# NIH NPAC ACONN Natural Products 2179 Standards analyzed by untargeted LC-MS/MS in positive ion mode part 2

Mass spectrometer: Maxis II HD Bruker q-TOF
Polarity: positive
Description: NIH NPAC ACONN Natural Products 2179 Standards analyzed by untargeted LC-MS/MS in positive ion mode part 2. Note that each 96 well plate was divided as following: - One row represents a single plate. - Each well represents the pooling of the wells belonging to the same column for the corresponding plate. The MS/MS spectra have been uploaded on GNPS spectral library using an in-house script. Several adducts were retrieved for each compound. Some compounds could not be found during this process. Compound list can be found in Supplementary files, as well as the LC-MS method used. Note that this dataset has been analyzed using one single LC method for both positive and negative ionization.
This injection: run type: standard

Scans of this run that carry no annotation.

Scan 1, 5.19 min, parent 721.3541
721.357 : 1.00
180.128 : 0.04
381.311 : 0.04
494.263 : 0.04
291.181 : 0.04
413.270 : 0.03
489.105 : 0.03
328.698 : 0.03
105.033 : 0.03
639.294 : 0.03
491.317 : 0.02
301.059 : 0.02
90.979 : 0.02
516.408 : 0.02
197.024 : 0.02
475.197 : 0.02
637.959 : 0.02
705.091 : 0.02

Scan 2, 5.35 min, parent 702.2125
355.072 : 1.00
299.063 : 0.98
225.044 : 0.72
371.102 : 0.70
285.010 : 0.52
223.064 : 0.50
359.030 : 0.43
429.090 : 0.35
73.046 : 0.29
356.071 : 0.28
167.057 : 0.27
300.064 : 0.23
91.057 : 0.23
297.083 : 0.22
445.123 : 0.20
286.011 : 0.14
372.107 : 0.12
281.052 : 0.11

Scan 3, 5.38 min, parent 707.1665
707.171 : 1.00
381.300 : 0.03
371.158 : 0.02
227.042 : 0.02
223.063 : 0.02
73.048 : 0.02
359.070 : 0.02
359.022 : 0.02
392.450 : 0.02
300.062 : 0.02
433.087 : 0.02
527.428 : 0.02
268.997 : 0.02
127.045 : 0.02
226.038 : 0.02
91.059 : 0.02
467.014 : 0.01
144.075 : 0.01

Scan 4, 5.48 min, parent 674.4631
270.279 : 1.00
674.467 : 0.81
254.285 : 0.50
271.282 : 0.20
294.281 : 0.13
255.287 : 0.07
268.299 : 0.06
84.081 : 0.05
530.384 : 0.04
129.071 : 0.04
215.107 : 0.03
159.081 : 0.03
238.250 : 0.03
400.941 : 0.02
340.281 : 0.02
363.003 : 0.02
175.134 : 0.02
133.062 : 0.02

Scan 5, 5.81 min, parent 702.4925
298.312 : 1.00
282.317 : 0.73
702.497 : 0.72
283.318 : 0.14
299.315 : 0.14
322.310 : 0.11
143.084 : 0.05
618.442 : 0.04
280.297 : 0.04
215.106 : 0.03
145.101 : 0.03
558.422 : 0.03
368.319 : 0.03
323.314 : 0.02
496.410 : 0.02

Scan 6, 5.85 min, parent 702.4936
282.317 : 1.00
702.499 : 0.79
298.313 : 0.40
322.313 : 0.26
283.320 : 0.19
323.311 : 0.06
642.479 : 0.06
299.315 : 0.04
618.438 : 0.04
296.330 : 0.03
368.319 : 0.03
280.301 : 0.03
129.070 : 0.03
145.100 : 0.02
143.084 : 0.02
324.332 : 0.02
155.085 : 0.02

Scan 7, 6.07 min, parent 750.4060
709.383 : 1.00
710.386 : 0.47
711.385 : 0.37
693.348 : 0.13
694.365 : 0.06
695.349 : 0.04
387.209 : 0.04
712.384 : 0.04
147.117 : 0.04
331.144 : 0.04
333.072 : 0.03
269.094 : 0.03
487.184 : 0.02
653.320 : 0.02
521.241 : 0.02
637.275 : 0.02

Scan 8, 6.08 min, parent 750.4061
709.384 : 1.00
710.387 : 0.41
711.382 : 0.32
693.353 : 0.16
694.359 : 0.06
712.384 : 0.04
387.209 : 0.04
331.145 : 0.04
147.117 : 0.04
695.361 : 0.04
487.185 : 0.03
333.067 : 0.03
489.188 : 0.02

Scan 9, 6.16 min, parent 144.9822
121.966 : 1.00
131.958 : 0.17
98.949 : 0.14
132.957 : 0.06
116.970 : 0.06
80.886 : 0.03

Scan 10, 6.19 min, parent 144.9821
121.967 : 1.00
98.952 : 0.13
131.963 : 0.11
132.963 : 0.04
124.967 : 0.03

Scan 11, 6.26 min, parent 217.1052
217.104 : 1.00
194.918 : 0.13
135.918 : 0.11
114.914 : 0.10
94.900 : 0.09
158.959 : 0.09
148.978 : 0.07
139.921 : 0.07
146.070 : 0.05

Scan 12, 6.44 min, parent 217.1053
217.104 : 1.00
140.929 : 0.09
80.948 : 0.08
136.992 : 0.08
138.907 : 0.04
169.948 : 0.04

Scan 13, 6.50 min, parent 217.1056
217.105 : 1.00
80.948 : 0.15
157.062 : 0.07

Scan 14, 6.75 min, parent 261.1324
261.132 : 1.00
170.992 : 0.14
194.011 : 0.10
159.084 : 0.10
154.960 : 0.09
245.158 : 0.09
228.900 : 0.09
156.967 : 0.08
119.089 : 0.08
166.943 : 0.07
180.994 : 0.07
110.959 : 0.06
215.892 : 0.06
79.019 : 0.05
206.122 : 0.05
146.075 : 0.05
205.145 : 0.05
256.886 : 0.05

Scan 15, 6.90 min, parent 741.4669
663.460 : 1.00
495.270 : 0.93
439.206 : 0.71
607.395 : 0.67
551.332 : 0.47
383.143 : 0.42
664.464 : 0.30
327.081 : 0.24
608.399 : 0.23
496.272 : 0.18
440.213 : 0.15
552.330 : 0.15
384.142 : 0.07
685.442 : 0.06
497.274 : 0.06
363.175 : 0.06
307.112 : 0.06
553.340 : 0.05

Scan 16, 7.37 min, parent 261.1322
261.133 : 1.00
164.113 : 0.08
161.100 : 0.06
170.995 : 0.05
150.057 : 0.04
233.906 : 0.04
256.884 : 0.04
113.027 : 0.04
176.008 : 0.04
133.066 : 0.04
189.066 : 0.03
189.001 : 0.03
169.023 : 0.03
238.016 : 0.03
157.075 : 0.03
74.938 : 0.03
172.988 : 0.03
143.084 : 0.03

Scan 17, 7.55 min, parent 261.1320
261.131 : 1.00
210.887 : 0.12
172.006 : 0.10
238.890 : 0.10
170.994 : 0.09
82.048 : 0.09
189.004 : 0.09
135.073 : 0.07
147.076 : 0.07
160.084 : 0.07
119.048 : 0.07
123.068 : 0.06
230.876 : 0.06
220.167 : 0.05
178.848 : 0.04
133.097 : 0.04
164.103 : 0.04
154.949 : 0.03

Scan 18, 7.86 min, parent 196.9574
134.956 : 1.00
85.941 : 0.43
152.968 : 0.38
104.955 : 0.31
86.943 : 0.27
154.944 : 0.25
150.952 : 0.18
137.953 : 0.18
168.962 : 0.17
134.921 : 0.17
108.954 : 0.16
161.018 : 0.13
119.951 : 0.12
141.916 : 0.11
155.941 : 0.11
134.994 : 0.11
132.954 : 0.10
128.984 : 0.10

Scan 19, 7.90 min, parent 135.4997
90.948 : 1.00
95.999 : 0.74
95.009 : 0.64
104.012 : 0.59
77.989 : 0.41
72.937 : 0.41
86.002 : 0.40
86.994 : 0.38
100.945 : 0.26
108.955 : 0.21
76.999 : 0.15
91.976 : 0.13
91.953 : 0.13
125.960 : 0.12
108.013 : 0.11
88.967 : 0.11
120.943 : 0.10
89.951 : 0.09

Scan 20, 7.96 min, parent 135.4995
86.993 : 1.00
95.999 : 0.82
95.009 : 0.57
72.938 : 0.45
90.948 : 0.42
104.016 : 0.31
108.962 : 0.30
77.989 : 0.28
71.931 : 0.15
86.001 : 0.13
102.015 : 0.12
87.905 : 0.11
115.911 : 0.11
100.943 : 0.10
88.000 : 0.08
81.023 : 0.08
116.005 : 0.08
106.998 : 0.08

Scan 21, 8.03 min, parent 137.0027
95.010 : 1.00
95.999 : 0.76
86.993 : 0.75
104.015 : 0.43
77.988 : 0.30
116.006 : 0.27
86.003 : 0.26
125.011 : 0.17
87.929 : 0.13
97.004 : 0.12
76.999 : 0.07
120.964 : 0.07
79.022 : 0.06
94.986 : 0.06
87.999 : 0.05
118.993 : 0.05
102.954 : 0.04
107.001 : 0.04

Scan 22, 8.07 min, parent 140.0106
97.007 : 1.00
99.005 : 0.42
124.966 : 0.20
110.010 : 0.17
78.998 : 0.14
125.001 : 0.10
104.959 : 0.09
88.988 : 0.09
80.993 : 0.08
127.970 : 0.07
125.972 : 0.06
94.978 : 0.05
99.090 : 0.05
105.968 : 0.05
117.068 : 0.05
108.973 : 0.05
98.911 : 0.04
95.998 : 0.04

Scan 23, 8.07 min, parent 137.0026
95.009 : 1.00
95.999 : 0.89
86.993 : 0.78
104.014 : 0.49
77.987 : 0.30
86.002 : 0.20
116.006 : 0.12
97.004 : 0.12
125.013 : 0.11
76.997 : 0.10
87.997 : 0.06
99.006 : 0.05
107.003 : 0.04
80.013 : 0.04
78.994 : 0.03
106.013 : 0.03
118.947 : 0.03
100.982 : 0.02

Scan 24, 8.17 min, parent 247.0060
159.008 : 1.00
186.929 : 0.59
187.002 : 0.45
143.011 : 0.42
143.984 : 0.40
168.993 : 0.33
171.905 : 0.33
140.997 : 0.25
168.917 : 0.24
153.895 : 0.22
125.001 : 0.12
90.904 : 0.11
189.914 : 0.09
97.009 : 0.07
142.983 : 0.06
157.011 : 0.06
108.918 : 0.05
80.993 : 0.04

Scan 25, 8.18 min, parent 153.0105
97.008 : 1.00
90.948 : 0.49
140.980 : 0.47
141.017 : 0.38
123.009 : 0.37
120.940 : 0.31
104.997 : 0.31
110.019 : 0.31
78.998 : 0.31
101.014 : 0.22
79.021 : 0.22
108.989 : 0.20
118.017 : 0.19
150.963 : 0.19
108.960 : 0.15
139.002 : 0.14
72.935 : 0.13
104.962 : 0.13

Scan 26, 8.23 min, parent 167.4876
134.957 : 1.00
100.001 : 0.77
101.997 : 0.61
134.920 : 0.45
152.969 : 0.34
109.008 : 0.34
108.016 : 0.34
152.932 : 0.28
150.954 : 0.28
123.992 : 0.21
116.911 : 0.21
90.948 : 0.20
92.992 : 0.18
79.022 : 0.16
100.997 : 0.13
153.959 : 0.12
78.012 : 0.12
72.938 : 0.11

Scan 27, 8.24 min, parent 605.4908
170.957 : 1.00
545.489 : 0.81
152.948 : 0.72
155.934 : 0.25
188.967 : 0.25
545.988 : 0.21
137.926 : 0.18
575.494 : 0.18
536.480 : 0.12
546.483 : 0.12
247.930 : 0.10
489.482 : 0.08
168.966 : 0.08
565.977 : 0.07
527.485 : 0.07
544.988 : 0.06
566.492 : 0.06
250.919 : 0.06

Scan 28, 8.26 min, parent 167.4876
134.958 : 1.00
152.968 : 0.83
101.999 : 0.77
100.000 : 0.47
150.952 : 0.46
109.004 : 0.41
123.992 : 0.28
108.015 : 0.28
90.947 : 0.27
152.930 : 0.26
134.922 : 0.24
72.935 : 0.16
79.020 : 0.16
137.009 : 0.15
100.989 : 0.15
118.945 : 0.15
102.970 : 0.13
133.910 : 0.12

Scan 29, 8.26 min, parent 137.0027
95.010 : 1.00
95.999 : 0.73
86.992 : 0.62
104.014 : 0.58
77.988 : 0.40
97.001 : 0.17
116.005 : 0.14
87.990 : 0.13
90.951 : 0.12
86.004 : 0.12
76.998 : 0.11
108.006 : 0.09
87.930 : 0.07
104.073 : 0.06
102.945 : 0.05
116.993 : 0.05
73.980 : 0.05
118.950 : 0.05

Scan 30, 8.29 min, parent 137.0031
96.000 : 1.00
95.010 : 0.87
86.992 : 0.76
116.007 : 0.28
104.016 : 0.26
86.003 : 0.18
77.987 : 0.12
87.995 : 0.08
108.009 : 0.08
125.010 : 0.08
97.906 : 0.07
87.926 : 0.06
72.991 : 0.06
94.008 : 0.06
102.955 : 0.05
91.884 : 0.04
107.993 : 0.04
107.002 : 0.04
